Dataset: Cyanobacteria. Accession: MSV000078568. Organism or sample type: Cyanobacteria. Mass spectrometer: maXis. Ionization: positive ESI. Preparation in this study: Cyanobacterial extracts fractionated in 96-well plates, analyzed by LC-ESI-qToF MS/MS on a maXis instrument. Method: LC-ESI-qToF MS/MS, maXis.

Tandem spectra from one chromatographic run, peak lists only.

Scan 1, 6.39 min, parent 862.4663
143.0864 (8)
145.0665 (8)
153.0494 (8)
226.9502 (8)
365.2281 (11)
401.7188 (8)
462.8961 (8)
593.2740 (19)
594.2737 (21)
637.1824 (8)
708.3359 (31)
709.3542 (14)
860.5767 (9)
862.4772 (100)

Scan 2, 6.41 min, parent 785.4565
160.0832 (10)
211.2063 (10)
213.1223 (11)
314.2809 (11)
328.1252 (12)
485.3748 (11)
525.2258 (10)
670.7875 (10)
711.3835 (11)
781.3389 (11)
781.5344 (15)
781.8286 (10)
783.5526 (15)
785.4620 (100)

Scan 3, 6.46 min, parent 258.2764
117.0878 (7)
120.0913 (7)
133.9741 (6)
146.0726 (6)
146.1207 (6)
147.1207 (6)
157.1060 (6)
189.1696 (6)
209.0947 (6)
215.0762 (7)
219.0974 (7)
256.2627 (10)
256.2998 (10)
258.2800 (100)

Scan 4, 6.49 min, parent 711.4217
169.1696 (8)
243.1390 (7)
250.1803 (7)
313.2855 (7)
375.2515 (7)
441.1136 (7)
497.3220 (11)
498.3058 (12)
517.1876 (8)
523.2924 (7)
549.3387 (7)
674.3903 (8)
688.4208 (9)
711.4292 (100)

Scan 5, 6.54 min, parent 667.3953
110.9724 (9)
111.0814 (11)
155.0672 (8)
225.9707 (11)
230.0845 (9)
259.0963 (9)
278.2003 (9)
320.2496 (10)
415.1385 (9)
439.3134 (9)
638.7652 (10)
659.6700 (8)
665.3137 (27)
667.4009 (100)

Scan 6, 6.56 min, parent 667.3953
137.0945 (9)
166.1315 (9)
184.0984 (11)
294.9479 (10)
409.1110 (10)
493.2670 (11)
553.2617 (11)
587.3365 (9)
606.3938 (10)
629.3996 (9)
647.3792 (10)
663.4472 (14)
665.1654 (9)
667.4042 (100)

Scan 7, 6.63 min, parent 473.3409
117.9983 (8)
197.0791 (12)
240.0952 (8)
255.9130 (8)
275.2710 (8)
310.2126 (9)
352.1722 (9)
360.8857 (8)
390.2199 (16)
415.2283 (8)
430.7184 (8)
446.2946 (8)
450.8338 (8)
473.3441 (100)

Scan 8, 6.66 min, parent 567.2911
294.9312 (4)
322.1508 (4)
398.8960 (4)
421.2391 (25)
422.2360 (8)
461.2387 (6)
465.2242 (9)
479.2387 (12)
494.2675 (8)
495.2694 (5)
538.2616 (6)
551.2701 (6)
565.3613 (7)
567.2961 (100)

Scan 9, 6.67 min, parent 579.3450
159.1153 (7)
169.0505 (7)
204.1121 (8)
217.2060 (8)
233.1588 (7)
235.1425 (10)
277.2123 (7)
280.1057 (7)
288.9267 (7)
409.2241 (8)
430.2103 (8)
469.2156 (7)
576.4069 (8)
579.3500 (100)

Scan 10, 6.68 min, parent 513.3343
114.0300 (7)
125.0205 (6)
141.0517 (8)
156.0384 (7)
158.0560 (7)
169.0486 (11)
186.0504 (7)
216.0617 (6)
218.0327 (8)
231.0473 (7)
233.0613 (10)
245.0629 (9)
495.3255 (10)
513.3386 (100)

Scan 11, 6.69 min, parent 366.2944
138.0843 (5)
163.1492 (5)
191.1800 (6)
254.9044 (6)
256.0622 (8)
261.2170 (9)
270.3175 (5)
273.0596 (5)
276.2190 (5)
280.1021 (6)
305.2412 (7)
330.2154 (5)
348.1835 (6)
366.2982 (100)

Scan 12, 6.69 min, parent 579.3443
125.0368 (6)
138.0656 (5)
139.0353 (5)
157.1059 (7)
168.0350 (5)
258.0915 (5)
278.2169 (6)
287.1566 (5)
366.2999 (6)
468.7368 (6)
513.3493 (12)
544.7617 (7)
577.3793 (5)
579.3491 (100)

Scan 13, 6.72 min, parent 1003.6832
186.0521 (16)
233.0674 (13)
245.0725 (9)
254.0918 (7)
371.0303 (7)
513.3392 (100)
514.3418 (33)
515.3399 (11)
739.3322 (7)
857.5198 (7)
913.2441 (7)
916.0487 (7)
1000.5601 (7)
1001.5701 (11)

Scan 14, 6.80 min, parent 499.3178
199.0265 (16)
226.9480 (20)
241.1381 (17)
245.1359 (28)
332.9513 (16)
333.1547 (17)
359.2107 (17)
360.1900 (17)
387.1201 (17)
398.4467 (19)
415.1872 (16)
420.7446 (18)
497.2626 (22)
497.3433 (100)

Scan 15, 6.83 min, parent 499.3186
163.0629 (4)
170.9914 (4)
173.1056 (4)
177.1241 (5)
197.0858 (4)
226.9512 (7)
242.1500 (5)
304.1438 (4)
313.2692 (5)
314.8845 (5)
339.0395 (4)
497.2650 (7)
497.3409 (24)
499.3247 (100)

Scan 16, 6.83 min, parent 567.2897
131.0860 (9)
145.1001 (11)
290.2101 (9)
297.1944 (10)
395.3428 (11)
421.2419 (15)
437.7053 (11)
479.2423 (17)
494.2669 (16)
500.3555 (9)
507.2847 (9)
539.2659 (10)
564.3901 (9)
567.2961 (100)

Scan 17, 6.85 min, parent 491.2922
128.0546 (7)
133.1020 (6)
137.0494 (6)
196.1288 (7)
276.0440 (6)
313.2692 (9)
321.2657 (8)
344.2073 (8)
367.7071 (6)
401.2405 (7)
404.1517 (7)
475.3394 (11)
484.7921 (7)
491.2968 (100)

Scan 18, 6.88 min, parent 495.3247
160.0882 (2)
213.0583 (2)
215.0235 (2)
226.9531 (3)
232.9308 (2)
283.0709 (3)
312.1501 (2)
321.1549 (2)
329.2110 (2)
442.1795 (2)
458.7138 (2)
479.3070 (2)
492.3037 (4)
495.3300 (100)

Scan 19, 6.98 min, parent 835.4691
226.9520 (8)
293.2042 (10)
313.2724 (16)
319.9720 (8)
376.2231 (8)
485.2066 (11)
533.2166 (8)
637.4683 (9)
650.3499 (8)
653.4627 (10)
705.3721 (8)
723.4026 (9)
833.4634 (21)
835.4799 (100)

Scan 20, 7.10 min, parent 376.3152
55.0296 (4)
173.0529 (4)
185.9660 (4)
205.0909 (5)
226.9527 (4)
231.2055 (4)
237.1252 (4)
298.6777 (4)
301.0963 (5)
317.8926 (4)
368.1949 (5)
374.2964 (5)
374.3663 (4)
376.3192 (100)

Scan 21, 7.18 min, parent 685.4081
239.2390 (2)
308.2282 (2)
314.2759 (3)
429.1775 (7)
430.1801 (2)
439.3001 (2)
497.3043 (11)
498.3120 (3)
521.2543 (2)
625.4322 (2)
682.3828 (2)
683.3970 (2)
683.4501 (3)
685.4146 (100)

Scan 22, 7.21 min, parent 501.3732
127.0387 (10)
171.1011 (13)
226.9497 (13)
227.1288 (62)
245.1378 (85)
246.1456 (11)
262.1068 (12)
313.2726 (100)
314.2759 (30)
442.7701 (11)
483.3654 (53)
484.3733 (32)
499.2570 (21)
499.3212 (11)

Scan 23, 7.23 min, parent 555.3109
183.1359 (45)
201.1124 (39)
217.0447 (35)
221.1313 (36)
385.2198 (38)
411.2677 (83)
418.8814 (57)
475.1613 (38)
477.2799 (36)
519.2961 (53)
538.5179 (100)
552.5398 (77)
553.2105 (58)
553.4308 (87)

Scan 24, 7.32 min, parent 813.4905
301.0884 (3)
497.2041 (7)
509.2691 (2)
527.2873 (2)
553.2653 (2)
569.2932 (3)
581.2982 (2)
595.3127 (4)
613.3184 (4)
614.3218 (2)
711.3896 (4)
739.4295 (3)
811.4775 (8)
813.4969 (100)

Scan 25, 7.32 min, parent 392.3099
108.0467 (8)
124.0354 (8)
149.0239 (7)
150.0923 (8)
221.1752 (39)
222.1779 (12)
232.0600 (11)
250.1785 (15)
251.1819 (8)
326.2606 (9)
354.0079 (10)
374.3018 (18)
382.7085 (8)
392.3116 (100)

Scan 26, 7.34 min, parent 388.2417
121.1029 (6)
126.0625 (6)
145.0999 (6)
148.1086 (7)
158.9896 (6)
159.9420 (6)
217.0356 (6)
250.0759 (7)
284.9923 (6)
286.1188 (6)
297.1014 (7)
338.8961 (6)
347.0776 (6)
388.2440 (100)

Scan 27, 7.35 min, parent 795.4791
123.1150 (16)
313.2673 (15)
373.1060 (14)
439.0295 (14)
443.1863 (14)
539.2490 (12)
568.2834 (12)
581.3055 (16)
623.3266 (15)
695.3955 (16)
721.4150 (27)
779.4936 (13)
793.4572 (13)
795.4838 (100)

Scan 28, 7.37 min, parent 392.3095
107.0886 (3)
122.0596 (5)
131.0145 (3)
192.1422 (5)
221.1741 (6)
233.1700 (3)
250.1792 (7)
261.1693 (8)
262.1775 (85)
263.1810 (11)
265.9184 (4)
374.3075 (13)
390.2496 (4)
392.3134 (100)

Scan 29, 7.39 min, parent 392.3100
192.1393 (18)
250.1772 (6)
251.1910 (5)
261.1624 (7)
261.8199 (5)
262.1780 (100)
263.1799 (29)
264.1434 (5)
264.1846 (8)
304.2236 (11)
374.2991 (13)
375.3039 (5)
377.3226 (8)
392.3146 (82)

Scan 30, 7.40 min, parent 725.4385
274.1362 (9)
280.0990 (9)
285.1707 (9)
313.2269 (10)
313.2768 (9)
343.1815 (10)
345.1788 (11)
374.2919 (10)
469.2160 (13)
497.3040 (28)
563.3810 (11)
564.4727 (10)
722.4691 (13)
725.4453 (100)
